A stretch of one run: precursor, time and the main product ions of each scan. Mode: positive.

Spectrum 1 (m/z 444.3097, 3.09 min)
444.3109 100
387.0559 9
383.1891 13
349.0688 8
333.2137 12
329.0961 8
299.1427 61
299.1107 12
277.1474 10
274.9269 9
271.0638 17
269.1380 11
266.1046 11
251.1780 9
217.0285 11
176.0742 9
175.0354 10
133.1003 11

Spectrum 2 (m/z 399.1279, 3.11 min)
383.1341 9
381.1354 22
341.1817 11
340.0903 9
339.1049 18
318.1074 9
299.1429 11
293.1021 22
289.1065 9
247.0983 9
225.1213 8
223.1018 12
207.1034 9
195.1058 9
182.0905 38
181.0854 100
144.9717 11
113.0304 9

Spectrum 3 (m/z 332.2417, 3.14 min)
332.2422 100
330.1180 15
320.2549 4
309.9743 4
306.0136 5
293.0036 7
290.1171 8
275.1284 5
268.1819 4
268.1379 8
264.9747 8
211.0600 4
205.0712 5
155.0050 6
145.0485 17
98.9876 7
85.0299 19

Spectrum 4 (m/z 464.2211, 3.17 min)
464.2149 100
461.7370 8
449.2747 6
420.2189 6
415.3759 6
405.1913 6
404.1937 6
389.2628 5
357.2346 6
299.1410 9
299.0909 8
297.1212 31
279.1203 6
270.1408 6
238.1031 9
206.1326 6
186.9144 6
180.0986 5

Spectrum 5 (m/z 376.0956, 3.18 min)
376.0946 90
359.1262 5
322.2254 5
315.1476 5
313.1314 8
312.1329 8
297.1279 9
294.1096 8
269.1160 6
269.0629 5
164.0715 100
163.0610 7
154.9430 6
154.0229 5
149.0724 9
137.0841 9
136.0857 4
134.0453 8

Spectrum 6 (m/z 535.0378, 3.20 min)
535.0377 100
500.3510 17
486.1796 12
416.2208 13
392.1588 11
367.9566 21
356.2947 14
349.9820 13
348.9759 31
344.1060 11
303.9795 13
302.9895 62
293.9521 19
265.9454 12
260.9777 11
188.0735 24
186.9973 11
143.0765 12

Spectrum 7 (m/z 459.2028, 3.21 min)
459.2067 15
343.9324 2
338.0849 2
284.1720 30
283.2614 2
283.1700 100
267.1627 2
266.1646 2
265.1586 5
240.1141 4
236.1269 2
229.0851 2
223.1099 9
189.0862 2
175.1102 2
159.0309 2
141.8335 2
101.0238 2

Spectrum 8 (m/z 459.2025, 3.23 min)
459.2012 21
405.1712 2
379.1452 2
335.1300 2
284.1694 18
283.1699 100
265.1595 6
260.1636 2
251.0653 2
248.8372 3
241.1205 5
239.1765 3
225.1021 3
168.1097 3
143.0881 3
135.1026 3
134.0890 3
117.0163 3

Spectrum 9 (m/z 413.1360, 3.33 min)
413.1347 17
352.1655 8
313.1547 3
304.1288 5
297.2192 3
279.2036 4
268.1229 5
262.8962 6
253.2020 3
217.1539 4
214.1696 5
160.9508 8
159.1196 3
143.0616 3
142.9388 100
133.1003 3
131.0833 7
80.9505 4

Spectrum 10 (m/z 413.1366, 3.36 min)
413.1420 17
400.0695 9
351.9451 6
321.2692 9
299.1455 6
295.2334 6
269.0537 6
259.0942 7
246.7831 6
243.2096 6
202.1650 6
160.9537 12
156.0608 6
147.1193 7
143.0739 7
142.9386 100
142.9155 6
109.1009 6

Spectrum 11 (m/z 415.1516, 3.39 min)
413.1895 6
399.2372 6
383.1413 7
372.1948 6
359.2224 6
352.9586 6
321.2620 7
304.1066 9
301.0535 7
258.1145 6
241.1905 7
221.1959 7
211.1458 6
159.1177 7
146.9967 9
142.9384 100
121.1029 9
94.0497 7

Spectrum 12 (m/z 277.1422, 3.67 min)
277.1412 100
275.2803 19
275.0869 6
257.2995 11
257.2632 6
202.1317 10
93.0731 9

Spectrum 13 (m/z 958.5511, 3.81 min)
946.7971 14
925.0029 9
582.2482 9
464.2251 10
463.2357 28
450.3231 69
450.2508 9
433.3103 25
432.3099 49
416.2177 9
415.2998 19
414.3003 100
287.2030 22
187.1069 10
147.0770 11
136.0752 11
120.0822 19
120.0635 9

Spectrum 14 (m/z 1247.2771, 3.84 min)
1245.5562 30
1245.0432 29
1244.7660 40
1243.3391 26
1242.4066 28
1233.1503 28
1229.7780 26
1211.8344 25
1158.6243 27
1084.6008 26
965.1802 32
702.3490 29
440.2175 24
416.2113 48
398.2010 40
288.1548 100
136.0769 36
120.0786 35

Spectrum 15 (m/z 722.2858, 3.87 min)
705.2841 15
704.2706 31
679.9929 14
660.1439 19
652.3421 16
622.0191 11
530.0849 15
451.2224 12
436.1592 22
419.1504 25
418.1460 86
407.1598 11
406.1426 30
300.1442 33
299.1375 100
291.1282 27
251.1333 12
213.9989 14

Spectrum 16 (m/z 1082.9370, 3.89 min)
1079.0516 52
1078.3190 25
1073.7849 23
1071.6760 26
1047.2699 24
1040.8014 22
1011.5819 34
1007.4583 25
574.2852 25
530.2675 24
416.2160 100
398.2061 38
289.1571 34
288.1564 56
248.1228 39
169.0973 25
136.0761 22
120.0831 57

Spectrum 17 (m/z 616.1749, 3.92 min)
616.1760 100
599.2607 10
582.2742 9
559.1653 23
557.1597 20
545.0778 9
540.0071 16
499.1505 11
498.1478 28
477.9905 14
475.9955 12
309.9440 11
294.1017 8
291.9295 11
254.9212 8
252.9432 12
192.0090 8
186.9596 10

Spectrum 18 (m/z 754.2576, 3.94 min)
737.2609 5
736.2556 8
735.4523 4
586.2659 10
585.2635 32
584.2661 90
468.1232 18
451.1192 13
450.1169 39
438.1129 6
329.0887 6
327.1354 4
301.1476 6
300.1429 17
299.1396 100
287.1324 5
286.1331 19
240.1288 5

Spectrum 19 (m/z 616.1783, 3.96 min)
616.1771 100
614.1774 7
558.1655 8
557.1597 23
540.0107 7
498.1461 10
415.9665 2
393.9699 3
338.2494 2
329.9579 3
314.1620 3
287.9535 3
269.9314 2
267.9383 3
243.9459 3
232.9195 2
164.9575 4
141.0161 2

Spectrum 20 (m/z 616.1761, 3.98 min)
616.1760 100
614.1836 9
558.1699 7
557.1615 25
555.1577 3
540.0162 5
499.1441 4
498.1465 9
455.9842 2
351.9563 4
329.9577 2
327.1374 2
242.1366 2
230.9282 3
228.9101 2
224.1721 2
188.9630 2
140.0713 2

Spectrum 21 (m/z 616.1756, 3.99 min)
616.1754 100
614.1854 15
558.1656 13
557.1611 29
545.2585 4
540.0023 18
498.1503 30
495.3032 5
481.8163 5
475.9902 5
456.0102 6
363.2284 4
289.2566 5
287.9471 6
270.9136 5
229.9857 5
186.9600 5
139.0760 6

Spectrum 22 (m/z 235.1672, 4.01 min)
235.1691 100
216.1384 6
194.1339 9
193.0015 5
190.1739 8
188.9680 7
179.0675 5
178.0103 9
173.0718 11
160.0629 10
158.0310 11

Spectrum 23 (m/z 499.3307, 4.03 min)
499.3378 14
483.2838 7
437.0630 7
429.2600 7
363.1900 7
360.2610 35
359.2568 100
323.2932 20
321.1249 6
289.2506 8
268.2150 11
201.1627 12
177.1637 6
157.0925 8
131.0879 7
119.0869 9
117.0705 11
111.0176 6

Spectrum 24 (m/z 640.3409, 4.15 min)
640.3469 28
622.3381 14
604.3214 14
586.3149 9
562.2842 9
557.3170 24
556.3010 21
538.2910 13
479.3066 17
444.9188 8
338.2786 13
337.2740 100
337.2374 15
283.0229 13
220.0469 8
206.1028 12
152.0715 13
80.9484 9

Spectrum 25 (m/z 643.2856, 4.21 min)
643.2852 100
641.2607 11
497.7651 4
481.2411 5
464.2212 5
463.2198 14
461.2200 7
401.2612 4
386.2803 5
356.1934 5
343.0388 4
334.1435 4
321.2389 4
311.2408 6
300.9459 4
283.0208 8
265.0071 9
201.0968 4

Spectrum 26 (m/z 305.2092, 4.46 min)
305.2088 100
303.1906 4
265.0705 6
260.2143 6
228.0972 4
214.9693 6
207.1751 5
193.1070 5
173.0091 3
137.0958 7
123.1140 5
99.1053 6
83.0893 7

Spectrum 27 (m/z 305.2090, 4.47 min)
305.2092 100
288.2757 3
270.8723 5
270.7795 2
270.2694 3
268.9513 5
244.9332 4
236.8946 4
221.1586 6
217.1129 4
212.2421 5
185.0101 3
166.0976 4
120.9875 3

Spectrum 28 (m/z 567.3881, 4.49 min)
567.3901 100
565.3796 14
565.3289 7
525.2772 6
515.3486 5
509.3366 6
341.1964 19
335.2188 23
331.2211 5
324.8907 6
294.2096 10
293.2159 7
255.1597 15
245.0799 6
221.1439 5
183.1823 6
142.9377 15
86.0609 7

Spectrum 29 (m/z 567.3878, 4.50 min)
567.3839 100
565.3712 28
565.3149 8
548.2451 7
534.1815 6
529.3370 8
493.0103 5
469.3035 6
409.3178 5
397.2399 6
375.2502 6
337.1121 9
336.2151 5
335.2196 26
255.1563 7
217.1902 6
139.1141 8
99.0817 6

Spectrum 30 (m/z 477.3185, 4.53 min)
477.3207 100
438.3768 7
425.3440 8
424.1244 8
415.2355 7
379.2028 7
357.1921 6
313.2356 6
291.1677 6
291.1124 8
289.1796 7
253.1418 6
245.1355 7
226.1671 6
190.7770 6
189.1375 6
181.0125 6
79.0546 6

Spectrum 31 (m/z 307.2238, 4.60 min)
307.2271 100
305.1313 7
291.2323 6
263.2361 10
203.1268 7
171.0146 5
115.0547 9
105.0683 7

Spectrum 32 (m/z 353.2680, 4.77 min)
353.2650 100
351.2502 12
337.2598 8
331.3070 59
318.2520 10
317.2755 7
315.2448 6
313.3018 9
307.2646 8
296.2914 8
265.1960 7
239.1777 9
139.0782 9
131.0879 6
127.0936 9
111.0632 7
99.0624 6
90.9806 12

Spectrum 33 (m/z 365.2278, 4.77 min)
365.2299 100
363.3298 11
363.2490 67
363.2173 10
363.1667 8
363.1304 15
357.2269 11
349.2804 9
345.2440 9
323.9589 10
283.2004 8
281.1922 9
249.2347 9
249.1750 10
229.1685 12
196.8545 8
191.1398 11
123.1157 13

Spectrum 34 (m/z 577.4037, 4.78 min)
577.4046 100
575.3956 43
559.4037 12
541.3750 14
510.3663 11
503.4156 13
483.3775 11
481.2007 10
457.3829 12
435.2563 11
397.2893 13
350.2130 11
337.1382 11
283.1879 17
279.2329 11
247.8057 10
203.1746 16
168.9428 10

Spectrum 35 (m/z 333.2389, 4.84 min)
333.2415 100
331.2736 9
331.2332 6
293.9088 7
273.0922 6
272.3282 5
260.8598 6
207.1022 10
193.9712 5
189.1653 10
188.1405 9
177.0099 8
175.0297 4
95.0861 7
81.0660 6

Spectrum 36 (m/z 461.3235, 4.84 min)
461.3237 100
459.4034 8
459.3098 32
459.2448 19
447.3524 8
445.3372 21
444.3118 13
427.3263 10
425.3014 17
409.3118 8
346.3007 11
343.2198 18
285.1899 8
281.2451 8
187.1465 9
149.0966 8
143.1068 8
123.0816 8

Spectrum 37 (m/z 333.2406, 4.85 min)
333.2410 100
331.3042 6
331.2306 5
326.2228 4
314.0804 7
241.2598 6
236.1011 7
180.0675 10
167.1466 5
81.0741 6

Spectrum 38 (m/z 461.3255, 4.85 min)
461.3264 100
459.3050 26
459.2531 15
445.3431 13
444.3168 21
444.2860 13
443.3098 16
429.3368 30
419.0469 15
409.3118 14
397.2970 22
295.2409 16
271.2486 13
243.1780 15
221.1571 17
209.2280 13
177.1258 15
147.1147 24

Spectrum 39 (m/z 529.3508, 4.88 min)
529.3497 100
527.3457 12
526.3678 13
495.2947 9
493.3778 12
476.3780 9
473.3666 9
457.3664 11
401.2517 9
391.3566 10
321.2454 9
307.1921 39
305.1703 20
289.1750 12
287.1583 15
277.2096 9
215.1693 12
181.1235 13

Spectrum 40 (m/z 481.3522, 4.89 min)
481.3532 100
479.3752 46
479.3367 38
465.3631 11
461.3122 12
444.2026 10
431.3600 13
429.3321 33
413.3422 14
403.3616 14
374.9891 10
339.2522 21
291.2274 12
289.2220 14
194.0824 13
176.1123 11
99.0132 10
81.0337 11

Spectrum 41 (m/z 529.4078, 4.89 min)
527.3301 54
493.3855 69
490.3658 30
475.3868 39
475.3350 30
429.3715 30
409.2898 29
393.3030 30
391.3593 68
359.3042 37
351.2959 38
345.2873 29
343.2131 27
307.1878 100
305.1668 47
289.1741 33
287.1603 49
167.0909 34

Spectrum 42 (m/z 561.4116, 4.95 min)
561.4139 100
559.4005 31
558.4906 3
558.3826 6
545.2573 4
544.4085 6
543.4056 14
532.2827 3
491.2293 3
479.2332 3
396.7739 3
362.8764 3
313.1986 3
294.2094 3
281.1384 4
263.1285 13
247.1626 3
235.2377 3

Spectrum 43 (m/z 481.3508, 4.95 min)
481.3495 100
479.3660 43
478.3276 5
467.3900 8
465.3706 7
449.3885 5
447.3585 7
445.3307 9
440.8255 5
431.3533 13
419.3536 15
345.2400 7
339.2543 23
336.2520 5
325.2504 6
291.2358 7
277.2186 7
215.1409 6

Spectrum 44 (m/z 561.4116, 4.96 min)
561.4151 100
559.4534 5
559.3914 40
558.3749 6
544.4144 7
543.4092 13
522.2812 5
505.2844 6
503.3239 5
381.2430 5
332.1309 5
282.1358 10
281.1349 8
263.1357 11
241.1657 6
231.1800 5
112.0787 5
95.0877 5

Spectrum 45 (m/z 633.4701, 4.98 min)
633.4716 100
631.4579 21
630.4354 6
614.4159 5
558.4548 4
435.1744 4
419.2904 5
396.2758 5
340.2592 6
339.2494 23
335.2528 6
334.2070 4
321.2371 4
317.2085 27
302.0202 5
301.1248 5
255.2069 4
141.1270 4

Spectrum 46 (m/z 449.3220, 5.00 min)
449.3240 100
447.3158 9
447.2500 6
433.3323 7
431.3505 18
415.3598 6
415.3165 9
413.3386 9
405.3686 6
404.3596 7
403.3664 10
389.3405 16
387.3314 10
385.3472 7
315.2288 6
301.2173 6
161.1318 5
133.1010 6

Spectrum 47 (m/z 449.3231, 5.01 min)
449.3244 100
447.3197 5
433.3182 5
431.3505 16
429.3422 7
413.3369 15
411.3314 17
403.3839 6
403.3483 10
391.2829 5
389.3454 11
369.3109 5
342.1877 6
331.2592 6
287.2391 5
277.2190 6
187.1463 5
171.2018 5

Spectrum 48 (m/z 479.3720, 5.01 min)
479.3697 100
477.3504 16
476.3463 5
465.3443 4
447.3390 4
445.3316 4
429.3357 6
423.3443 9
405.3423 4
401.3380 5
339.2484 12
335.2683 3
331.7014 4
319.2619 3
250.3086 4
123.1196 4
107.0900 3
91.0552 3

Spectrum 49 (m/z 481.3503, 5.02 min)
481.3501 100
479.3687 30
478.3576 4
478.3105 2
465.3636 4
447.3429 3
445.3185 2
429.3362 4
424.3466 3
423.3459 11
411.3253 2
340.2640 2
339.2511 19
307.2614 3
291.2292 2
277.2165 3
263.2304 3
179.1047 2

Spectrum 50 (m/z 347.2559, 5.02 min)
347.2556 100
345.2773 5
331.2657 3
301.2509 2
146.9997 6
97.1018 5

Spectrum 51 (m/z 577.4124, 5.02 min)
575.3954 100
574.4216 12
574.3774 23
559.3644 10
535.2986 10
515.3632 12
481.3069 11
421.3702 12
358.2027 11
354.2391 13
353.2373 20
337.2349 16
279.2376 11
277.2587 13
265.1146 10
241.1907 10
191.0019 10
135.1198 10

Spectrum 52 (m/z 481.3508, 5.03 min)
481.3505 100
479.3749 22
479.3384 11
461.3213 2
443.3135 2
433.3667 2
429.3379 2
423.3459 5
419.3552 2
393.3202 2
342.2711 2
340.2593 3
339.2497 19
337.2319 4
319.2288 4
299.2646 2
281.2448 2
263.2388 2

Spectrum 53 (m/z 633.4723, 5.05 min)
633.4730 100
631.4563 59
630.4417 11
618.4270 5
615.3953 5
600.3335 5
594.4822 9
589.2325 5
588.2106 5
579.4482 5
550.3484 5
491.3533 5
463.2155 8
450.3475 5
339.2472 27
337.1067 4
318.2194 7
317.2150 10

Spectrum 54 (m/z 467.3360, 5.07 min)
467.3351 100
465.3586 64
449.3605 24
448.3572 15
447.3482 24
433.3649 13
431.3581 14
429.3341 19
419.3565 14
415.3524 14
413.3458 15
403.3543 45
391.3600 20
339.2477 32
317.2470 16
289.2147 17
277.2138 18
121.0992 14

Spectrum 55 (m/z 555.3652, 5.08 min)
555.3692 100
553.3979 5
553.3477 7
552.3310 4
537.4104 4
535.4034 3
518.3956 4
501.4021 6
492.2595 3
489.0187 3
487.2323 3
405.2934 3
393.2625 3
333.2034 13
243.1778 3
181.1573 4
161.0614 3
149.1044 3

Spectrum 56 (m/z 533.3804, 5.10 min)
533.3819 100
531.3666 59
530.3504 3
518.3956 3
517.3904 5
499.3759 11
489.3128 3
469.3748 4
389.2722 3
361.2322 6
345.2731 3
319.2238 5
317.2133 9
295.2317 5
294.2454 4
289.1763 4
281.2423 3
279.2336 3

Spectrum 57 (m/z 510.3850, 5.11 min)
510.3860 100
508.3713 11
507.3643 32
494.3899 8
493.3905 29
491.3745 9
476.3795 6
475.3773 12
457.3642 6
363.2980 5
345.2748 6
340.2476 6
339.2497 25
251.2044 5
228.1299 6
227.1237 31
203.1419 6
135.1165 6

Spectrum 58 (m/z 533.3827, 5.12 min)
533.3809 100
531.3685 53
517.3743 3
516.3832 3
515.3725 7
512.3568 3
499.3791 5
499.3389 5
497.3684 4
339.2507 7
337.2302 6
319.2307 4
317.2862 4
307.1895 7
237.1570 3
223.1688 5
215.1649 4
155.1397 5

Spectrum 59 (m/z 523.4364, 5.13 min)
521.4207 100
505.4241 30
505.3832 27
503.4112 60
487.4081 31
487.3885 27
477.3886 25
467.3866 33
459.3838 36
457.3620 23
371.2933 27
363.2871 31
348.2991 23
347.2967 61
345.2828 35
279.2295 45
207.1785 23
139.1114 24

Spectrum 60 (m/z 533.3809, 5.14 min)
533.3831 100
531.3658 64
518.3792 4
517.3881 13
501.3913 11
497.3313 6
455.4000 4
369.2818 4
361.2617 4
355.2632 4
345.2800 4
341.2529 6
339.2480 7
307.1907 6
253.1389 4
237.1480 5
179.1466 4
119.9928 4

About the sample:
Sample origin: Homo sapiens
Acquired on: maXis
Preparation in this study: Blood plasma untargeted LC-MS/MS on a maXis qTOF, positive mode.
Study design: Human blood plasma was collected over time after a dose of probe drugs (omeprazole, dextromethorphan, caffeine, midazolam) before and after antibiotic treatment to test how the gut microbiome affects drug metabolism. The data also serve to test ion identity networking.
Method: LC-MS/MS positive mode maXis
Treatment: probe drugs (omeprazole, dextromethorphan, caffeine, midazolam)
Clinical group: after antibiotics
Material: blood plasma
Time: 360 min after dosing
Data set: INN - Drug Metabolism Blood
Tags: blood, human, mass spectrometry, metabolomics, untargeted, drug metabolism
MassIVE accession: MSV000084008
